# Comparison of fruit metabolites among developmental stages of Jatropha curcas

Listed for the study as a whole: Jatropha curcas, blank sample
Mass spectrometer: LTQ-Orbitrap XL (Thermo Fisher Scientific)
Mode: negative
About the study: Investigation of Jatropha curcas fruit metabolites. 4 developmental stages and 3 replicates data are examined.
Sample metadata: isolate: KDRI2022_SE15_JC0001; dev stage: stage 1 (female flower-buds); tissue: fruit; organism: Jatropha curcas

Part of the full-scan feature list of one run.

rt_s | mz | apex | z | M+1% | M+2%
1991 | 490.256 | 2.5e5 | 1 | 29 | -
1993 | 507.271 | 1.2e6 | 1 | 24 | 4
1993 | 575.305 | 2.9e5 | 1 | 28 | 21
1995 | 572.064 | 1.4e5 | - | - | -
1997 | 442.924 | 3.6e5 | - | - | -
1999 | 875.324 | 1.1e6 | - | - | -
1999 | 394.107 | 8.4e5 | - | - | -
1999 | 221.962 | 2.8e5 | - | - | -
2000 | 475.232 | 3.8e5 | 1 | 28 | -
2000 | 627.277 | 1.8e5 | 1 | 30 | -
2002 | 327.217 | 2.9e5 | 1 | 27 | -
2004 | 299.019 | 5.6e5 | 1 | 19 | -
2004 | 395.243 | 2.4e5 | 1 | 16 | -
2007 | 465.224 | 2.3e5 | 1 | 22 | -
2011 | 581.274 | 6.9e5 | 1 | 31 | 8
2013 | 447.250 | 2.3e5 | 1 | 28 | -
2016 | 309.206 | 2.7e5 | - | - | -
2016 | 1053.633 | 1.7e5 | - | - | -
2016 | 243.159 | 1.5e5 | - | - | -
2018 | 211.133 | 2.9e5 | 1 | 15 | -
2018 | 437.253 | 1.8e5 | 1 | 31 | -
2020 | 261.170 | 4.7e5 | - | - | -
2022 | 561.290 | 5.1e5 | 1 | 28 | -
2025 | 325.201 | 8.1e5 | 1 | 17 | -
2029 | 698.213 | 4.3e5 | - | - | -
2029 | 660.396 | 3.2e5 | 1 | 22 | -
2029 | 507.294 | 1.8e5 | 1 | 33 | -
2032 | 329.232 | 1.9e5 | 1 | 25 | -
2034 | 833.356 | 1.4e5 | - | - | -
2036 | 1319.647 | 2.4e5 | - | - | -
2036 | 364.996 | 1.6e5 | - | - | -
2038 | 309.206 | 2.6e5 | - | - | -
2041 | 497.180 | 2.1e5 | 1 | 32 | -
2041 | 744.352 | 1.7e5 | 1 | 38 | -
2041 | 431.219 | 1.4e5 | - | - | -
2043 | 591.300 | 1.4e5 | - | - | -
2045 | 341.196 | 3.6e5 | 1 | 15 | -
2046 | 353.232 | 1.1e6 | 1 | 24 | -
2050 | 301.120 | 1.6e5 | - | - | -
2052 | 883.415 | 1.7e5 | 1 | 36 | -
2053 | 557.295 | 1.6e5 | - | - | -
2060 | 727.331 | 3.6e5 | 1 | 41 | -
2062 | 676.325 | 7.1e5 | 1 | 36 | 6
2062 | 547.185 | 4.8e5 | 1 | 28 | 64
2062 | 390.212 | 3.1e5 | 1 | 21 | -
2062 | 309.206 | 2.6e5 | 1 | 21 | -
2062 | 655.441 | 2.1e5 | 1 | 38 | -
2064 | 363.193 | 3.8e5 | 1 | 28 | 31
2064 | 589.321 | 2.7e5 | 1 | 24 | -
2064 | 1039.654 | 1.5e5 | 1 | 43 | -
2064 | 540.329 | 1.4e5 | 1 | 34 | -
2067 | 596.319 | 1.6e5 | - | - | -
2069 | 578.308 | 6.4e5 | 1 | 23 | -
2071 | 962.496 | 2.4e5 | 1 | 62 | -
2073 | 328.022 | 5.3e5 | 1 | 17 | -
2073 | 312.998 | 2.3e5 | - | - | -
2073 | 692.153 | 1.6e5 | - | - | -
2076 | 671.310 | 1.8e5 | 1 | 33 | -
2078 | 570.067 | 6.9e5 | - | - | -
2078 | 447.214 | 5.5e5 | 1 | 20 | -
2078 | 381.191 | 1.5e5 | - | - | -
2082 | 208.063 | 2.1e5 | 1 | 15 | -
2082 | 583.289 | 1.4e5 | 1 | 30 | -
2083 | 1448.787 | 3.1e5 | 1 | 95 | -
2087 | 253.107 | 3.5e5 | 1 | 17 | -
2089 | 325.201 | 4.1e5 | - | - | -
2089 | 865.295 | 1.7e5 | - | - | -
2089 | 1180.433 | 1.5e5 | - | - | -
2090 | 1145.683 | 7.9e5 | - | - | -
2090 | 1450.793 | 1.6e5 | - | - | -
2094 | 440.927 | 7.5e5 | - | - | -
2094 | 571.070 | 1.8e5 | - | - | -
2096 | 222.956 | 5.4e5 | - | - | -
2096 | 164.950 | 2.8e5 | - | - | -
2097 | 659.392 | 7.4e5 | - | - | -
2103 | 307.191 | 6.1e5 | 1 | 20 | -
2103 | 394.975 | 4.1e5 | - | - | -
2103 | 330.979 | 3.3e5 | - | - | -
2105 | 350.097 | 2.4e5 | - | - | -
2106 | 349.105 | 9.5e5 | - | - | -
2106 | 438.930 | 6.1e5 | - | - | -
2106 | 876.327 | 4.3e5 | - | - | -
2108 | 549.341 | 8.0e5 | 1 | 31 | -
2108 | 323.185 | 3.7e5 | 1 | 18 | -
2108 | 782.343 | 3.3e5 | 1 | 37 | -
2108 | 653.203 | 1.4e5 | - | - | -
2110 | 503.336 | 6.3e5 | 1 | 38 | -
2110 | 211.133 | 3.8e5 | 1 | 15 | -
2110 | 852.445 | 1.4e5 | 1 | 32 | -
2112 | 1051.283 | 1.5e5 | - | - | -
2112 | 163.957 | 1.4e5 | - | - | -
2113 | 1179.430 | 4.0e5 | - | - | -
2115 | 965.582 | 2.6e5 | 1 | 52 | 29
2126 | 343.248 | 1.0e6 | 1 | 18 | -
2126 | 481.185 | 4.7e5 | 1 | 32 | -
2126 | 393.227 | 2.3e5 | 1 | 27 | -
2126 | 483.222 | 1.5e5 | 1 | 31 | -
2128 | 315.123 | 1.5e5 | - | - | -
2129 | 307.191 | 3.7e5 | 1 | 18 | -
2129 | 1049.287 | 2.3e5 | - | - | -
